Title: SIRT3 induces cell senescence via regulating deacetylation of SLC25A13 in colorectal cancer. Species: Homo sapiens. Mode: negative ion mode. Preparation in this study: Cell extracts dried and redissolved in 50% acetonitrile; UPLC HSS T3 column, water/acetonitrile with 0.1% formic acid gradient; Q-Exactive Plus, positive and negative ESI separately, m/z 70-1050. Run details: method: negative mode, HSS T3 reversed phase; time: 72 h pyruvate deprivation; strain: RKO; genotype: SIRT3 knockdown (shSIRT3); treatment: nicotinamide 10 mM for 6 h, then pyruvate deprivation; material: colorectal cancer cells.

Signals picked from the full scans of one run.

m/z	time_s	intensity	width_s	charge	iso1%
284.160	496	1.4e6	5	-	-
78.957	496	9.0e5	18	-	-
295.096	496	7.8e5	4	-	-
186.075	496	4.3e5	9	-	-
260.103	496	2.6e5	5	-	-
244.081	496	2.2e5	5	-	-
293.113	497	1.8e6	5	-	-
220.096	497	9.2e5	3	-	-
391.124	497	8.5e5	3	-	-
216.123	497	8.3e5	6	-	-
113.034	497	8.0e5	48	-	-
229.154	497	6.7e5	6	-	-
575.164	497	6.2e5	5	-	-
137.034	497	5.9e5	133	-	-
123.018	497	5.8e5	90	-	-
285.072	497	4.8e5	4	-	-
370.127	497	4.8e5	3	-	-
155.044	497	4.6e5	115	-	-
260.076	497	4.4e5	5	-	-
275.103	497	4.3e5	5	-	-
119.023	497	3.6e5	110	-	-
342.166	497	3.5e5	3	-	-
446.122	497	3.4e5	5	-	-
365.134	497	3.3e5	8	-	-
91.028	497	3.0e5	8	-	-
262.057	497	2.2e5	7	-	-
415.090	498	2.3e6	4	1	20
349.012	498	1.9e6	4	-	-
367.036	498	1.8e6	4	-	-
214.071	498	1.6e6	4	-	-
420.107	498	1.5e6	4	-	-
288.071	498	1.1e6	4	-	-
242.066	498	1.1e6	5	-	-
236.059	498	1.1e6	4	1	17
335.124	498	1.0e6	4	-	-
390.015	498	1.0e6	3	-	-
547.169	498	9.4e5	5	-	-
351.012	498	8.7e5	3	-	-
394.009	498	8.4e5	4	-	-
261.087	498	7.8e5	4	-	-
415.020	498	7.6e5	4	-	-
249.087	498	7.0e5	3	-	-
348.004	498	6.8e5	3	-	-
184.060	498	6.6e5	15	-	-
369.032	498	6.4e5	3	-	-
87.043	498	6.2e5	7	-	-
337.139	498	6.1e5	7	-	-
408.175	498	5.7e5	3	-	-
517.159	498	4.9e5	9	-	-
537.079	498	4.7e5	4	-	-
218.021	498	4.4e5	4	-	-
175.060	498	4.3e5	8	-	-
409.004	498	4.2e5	17	-	-
305.062	498	4.1e5	4	-	-
408.140	498	3.7e5	4	-	-
153.029	498	3.7e5	132	-	-
358.068	498	3.2e5	6	-	-
350.134	498	3.0e5	6	-	-
324.192	498	2.9e5	5	-	-
302.087	498	2.7e5	5	-	-
1018.395	498	2.4e5	4	-	-
214.046	498	2.2e5	25	-	-
377.064	499	7.3e5	4	-	-
476.169	499	5.5e5	5	-	-
219.086	499	3.1e5	7	-	-
182.055	499	2.8e5	15	-	-
168.065	499	2.3e5	8	-	-
146.023	499	2.2e5	144	-	-
135.018	499	2.1e5	30	-	-
112.021	499	2.0e5	188	-	-
102.955	499	2.0e5	45	-	-
179.037	500	1.9e6	4	1	21
503.234	500	1.8e6	6	1	22
129.029	500	3.6e5	62	-	-
311.053	500	3.3e5	5	-	-
287.160	500	2.5e5	4	-	-
358.197	500	2.3e5	5	-	-
381.213	500	2.3e5	4	-	-
333.090	501	7.4e5	3	-	-
402.096	501	7.1e5	5	-	-
318.145	501	5.3e5	5	-	-
245.059	501	4.2e5	4	-	-
305.080	501	3.9e5	6	-	-
336.119	501	3.6e5	6	-	-
414.096	501	3.1e5	4	-	-
479.089	501	2.2e5	4	-	-
612.273	502	2.4e6	4	2	61
170.044	502	1.1e6	5	-	-
325.116	502	8.2e5	5	-	-
243.170	502	8.0e5	6	-	-
344.181	502	7.5e5	5	-	-
307.129	502	6.8e5	5	-	-
287.106	502	6.7e5	5	-	-
99.043	502	6.3e5	5	-	-
399.152	502	4.6e5	6	-	-
589.162	502	4.4e5	4	-	-
101.059	502	4.0e5	5	-	-
332.124	502	2.9e5	4	-	-
263.139	502	2.6e5	5	-	-
308.053	502	2.5e5	6	-	-
126.054	502	2.4e5	5	-	-
162.837	503	1.2e6	52	-	-
318.109	503	8.2e5	7	-	-
775.226	503	6.5e5	4	-	-
588.214	503	6.0e5	4	-	-
689.310	503	5.6e5	4	2	63
659.251	503	5.2e5	4	-	-
369.051	503	3.8e5	5	-	-
406.161	503	3.5e5	5	-	-
376.150	503	2.6e5	6	-	-
228.050	503	2.2e5	4	-	-
160.840	504	1.2e6	52	-	-
342.166	504	7.5e5	6	-	-
303.064	504	4.9e5	5	-	-
319.096	504	4.6e5	4	-	-
164.834	504	4.2e5	47	-	-
187.060	504	3.4e5	14	-	-
276.087	505	8.6e5	3	-	-
462.154	505	6.5e5	6	-	-
501.164	505	4.5e5	4	-	-
533.136	505	3.6e5	3	-	-
208.060	505	3.1e5	4	-	-
319.132	505	2.9e5	6	-	-
336.049	505	2.2e5	5	-	-
222.076	506	2.3e6	4	-	-
313.098	506	1.8e6	4	1	13
273.054	506	8.1e5	4	-	-
380.074	506	7.7e5	5	-	-
163.038	506	6.6e5	4	-	-
361.083	506	6.4e5	4	-	-
135.043	506	5.9e5	4	-	-
368.019	506	5.6e5	5	-	-
230.066	506	5.4e5	9	-	-
413.103	506	5.4e5	5	-	-
249.037	506	5.3e5	4	-	-
372.212	506	5.1e5	4	-	-
323.127	506	3.8e5	3	-	-
359.100	506	3.3e5	4	-	-
531.174	506	3.2e5	7	-	-
325.972	506	3.2e5	4	-	-
351.104	506	2.8e5	4	-	-
411.106	507	1.5e6	5	-	-
271.165	507	7.4e5	5	-	-
261.090	507	3.4e5	5	-	-
78.917	507	2.3e5	78	-	-
438.124	508	2.4e6	5	1	16
404.148	508	5.5e5	5	-	-
414.117	508	4.8e5	5	-	-
517.177	508	4.1e5	4	-	-
303.155	508	1.9e5	5	-	-
242.066	509	1.3e6	5	-	-
309.111	509	9.5e5	6	1	15
576.232	509	8.2e5	4	-	-
165.021	509	7.0e5	6	-	-
252.086	509	5.5e5	4	-	-
519.120	509	5.1e5	4	-	-
301.176	509	4.4e5	10	-	-
143.033	509	4.1e5	471	-	-
121.039	509	3.8e5	89	-	-
172.096	509	3.6e5	7	-	-
276.053	509	3.4e5	5	-	-
331.150	509	2.8e5	5	-	-
214.071	510	1.3e6	6	-	-
447.190	510	1.3e6	4	-	-
402.096	510	1.0e6	7	-	-
107.023	510	9.7e5	24	-	-
293.113	510	7.6e5	6	-	-
96.007	510	6.9e5	96	-	-
116.070	510	6.8e5	5	-	-
140.045	510	5.6e5	113	-	-
437.085	510	5.5e5	7	-	-
86.023	510	5.5e5	92	-	-
108.018	510	5.4e5	135	-	-
432.106	510	5.2e5	4	-	-
138.029	510	3.8e5	24	-	-
333.147	510	3.7e5	8	-	-
316.150	510	3.0e5	4	-	-
374.138	510	2.5e5	4	-	-
453.080	510	2.3e5	7	-	-
460.174	510	2.2e5	4	-	-
390.133	510	1.9e5	7	-	-
96.836	510	1.9e5	9	-	-
142.049	511	1.6e6	111	1	8
477.164	511	1.1e6	4	-	-
335.983	511	8.1e5	4	-	-
148.042	511	7.3e5	3	-	-
277.154	511	7.0e5	7	-	-
287.124	511	6.4e5	5	-	-
112.038	511	3.5e5	53	-	-
97.039	511	2.7e5	49	-	-
206.048	512	1.6e6	7	-	-
838.428	512	1.5e6	4	1	47
250.107	512	1.2e6	9	-	-
479.195	512	8.2e5	4	-	-
80.915	512	2.8e5	227	-	-
159.028	512	2.2e5	129	-	-
167.044	512	2.0e5	22	-	-
101.023	513	2.4e6	189	1	4
99.018	513	7.2e5	82	-	-
119.033	513	4.0e5	180	-	-
